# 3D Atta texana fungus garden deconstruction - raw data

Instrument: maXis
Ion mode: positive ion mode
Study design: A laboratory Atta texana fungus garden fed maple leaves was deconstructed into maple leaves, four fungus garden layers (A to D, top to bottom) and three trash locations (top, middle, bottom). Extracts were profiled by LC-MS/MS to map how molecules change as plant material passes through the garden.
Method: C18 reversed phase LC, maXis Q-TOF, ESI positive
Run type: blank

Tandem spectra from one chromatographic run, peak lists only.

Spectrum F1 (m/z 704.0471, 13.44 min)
644.0146 100
602.0231 29
645.0120 12
225.0533 11
408.9391 8
360.0334 7
223.0625 7
434.8740 7
167.0498 7
622.0291 6
243.0707 6
316.8620 6
660.9313 6
209.0179 6
602.9103 5
285.0009 5
517.9911 5
655.9980 5

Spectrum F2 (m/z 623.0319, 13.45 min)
623.0322 100
540.0065 94
477.9891 40
558.0172 33
393.9699 23
475.9936 22
455.9873 21
413.9760 16
415.9727 13
331.9530 12
541.0098 12
351.9601 8
289.9426 7
457.9839 6
353.9558 5
269.9363 4
559.0208 4
395.9662 4
291.9394 4
290.9266 4
373.9628 4
287.9466 4

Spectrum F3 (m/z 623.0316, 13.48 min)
540.0061 100
623.0325 89
477.9892 38
558.0176 31
475.9935 24
393.9702 22
455.9876 21
413.9769 17
415.9713 14
541.0103 11
331.9534 11
351.9598 9
289.9421 7
457.9844 6
353.9548 6
395.9656 5
290.9271 4
269.9361 4
329.9573 4
291.9374 4
287.9468 4
373.9639 4

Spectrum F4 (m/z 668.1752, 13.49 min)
622.0295 100
623.0291 14
359.0267 11
540.0071 7
239.0936 6
225.0408 5
360.0278 4
167.0519 3
355.0685 3
299.0570 3
477.9896 3
361.0260 3
624.0410 3
341.0166 2
149.0424 2
558.0175 2

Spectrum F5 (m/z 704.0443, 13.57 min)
644.0156 100
602.0164 23
622.0246 20
685.9692 13
374.0757 10
447.1148 9
645.0181 9
538.3099 8
455.9990 7
355.1989 7
224.0608 6
225.0486 6
398.9323 6
401.8948 6
359.0393 6
646.0170 5
665.9569 5
279.1874 5
535.1941 5
299.0673 5
479.9784 5
603.0206 5

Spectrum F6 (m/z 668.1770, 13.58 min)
622.0287 100
623.0310 17
359.0274 11
239.0952 8
540.0040 7
360.0283 7
299.0578 5
167.0523 5
341.0188 3
361.0251 3
225.0426 3
285.0075 3
355.0696 3
477.9918 3
393.9676 2
475.9949 2
558.0058 2
241.0977 2
240.0921 2
303.0157 2
342.9899 2
541.0073 2

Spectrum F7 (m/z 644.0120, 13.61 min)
644.0078 100
602.0179 23
455.9799 7
620.9612 6
268.9958 6
333.9837 6
368.8968 5
331.9597 5
212.9079 5
603.0232 5
368.9651 5
239.0712 5
319.9963 5
342.0134 4
521.9727 4
637.9798 4

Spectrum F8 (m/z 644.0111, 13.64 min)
644.0098 100
602.0259 45
237.0764 8
456.9877 8
290.9292 8
200.9763 7
235.1645 7
265.9913 7
342.9396 6
175.1521 6
239.0770 6
525.9278 6
456.0206 5
317.0714 5
269.9336 5
583.0122 5
604.0467 5

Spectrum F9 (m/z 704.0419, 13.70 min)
644.0155 100
645.0166 15
602.0287 12
285.0075 11
355.0687 11
225.0603 10
622.0518 8
167.0499 7
222.9738 6
297.8939 6
540.0348 6
303.8873 5
386.9229 5
637.4968 5
271.2618 5
582.0111 5
167.0289 5
603.0285 5
223.0625 5
623.0570 5
316.2271 5
443.8864 5

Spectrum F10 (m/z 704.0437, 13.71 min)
644.0120 100
622.0158 12
602.0233 11
645.0100 10
226.0395 7
341.0188 6
665.9620 6
224.0590 6
136.0061 5
679.0096 5
645.9956 5
254.9938 4
228.9606 4
506.8467 4
643.9533 4
368.9730 4

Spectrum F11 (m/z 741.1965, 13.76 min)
299.0587 100
167.0541 50
359.0266 49
239.0931 40
225.0381 29
622.0256 23
281.0484 21
300.0598 20
344.9736 20
301.0562 17
240.0942 14
355.0653 11
360.0270 11
149.0473 10
415.0401 10
429.0864 8
416.0329 7
169.0518 7
285.0108 6
226.0457 6
361.0309 6
343.0154 6

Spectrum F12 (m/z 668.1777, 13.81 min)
622.0294 100
359.0263 14
623.0322 13
540.0071 8
239.0936 6
429.0893 4
285.0076 4
360.0247 4
225.0411 3
477.9862 3
341.0157 2
558.0139 2
624.0294 2
167.0543 2
331.9474 2
413.9824 2
361.0242 2

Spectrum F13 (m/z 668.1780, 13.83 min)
622.0289 100
623.0348 14
359.0288 10
225.0426 7
540.0050 5
558.0206 4
299.0612 4
360.0304 3
167.0542 3
239.0954 2
300.0660 2

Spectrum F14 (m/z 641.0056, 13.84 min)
602.0278 100
237.0767 29
413.9899 22
268.9888 16
238.0796 15
275.0085 15
604.1118 14
581.2128 13
581.3177 13
290.0059 13
291.8984 13
156.9931 13
445.1024 13
391.0332 12

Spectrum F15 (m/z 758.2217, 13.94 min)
299.0601 100
359.0280 45
239.0945 44
167.0525 33
355.0670 25
225.0409 23
415.0380 22
300.0609 21
429.0897 16
360.0259 15
301.0586 15
344.9749 12
361.0229 11
281.0507 11
503.1065 9
416.0375 9
149.0424 8
240.0939 8
285.0105 8
356.0726 7
430.0850 6
241.0945 5

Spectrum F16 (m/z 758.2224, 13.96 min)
299.0599 100
359.0261 52
167.0528 37
239.0930 34
355.0692 26
300.0602 26
415.0370 23
225.0403 19
429.0893 16
360.0268 16
281.0498 15
301.0587 14
344.9744 12
149.0412 10
168.0537 10
285.0081 10
356.0704 9
416.0339 8
503.1049 8
341.0168 8
361.0240 6
431.0839 6

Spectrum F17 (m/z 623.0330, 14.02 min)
540.0060 100
623.0323 98
477.9893 37
558.0168 35
393.9697 23
475.9928 22
455.9860 20
413.9751 14
415.9708 13
541.0087 13
331.9534 11
351.9590 9
289.9420 8
457.9843 6
353.9550 5
478.9886 5
290.9257 5
329.9578 5
269.9358 4
287.9458 4
291.9371 4
333.9491 4

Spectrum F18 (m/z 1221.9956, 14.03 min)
1221.9974 100
644.0151 13
746.7520 6
491.8835 6
509.7801 5
615.2106 5
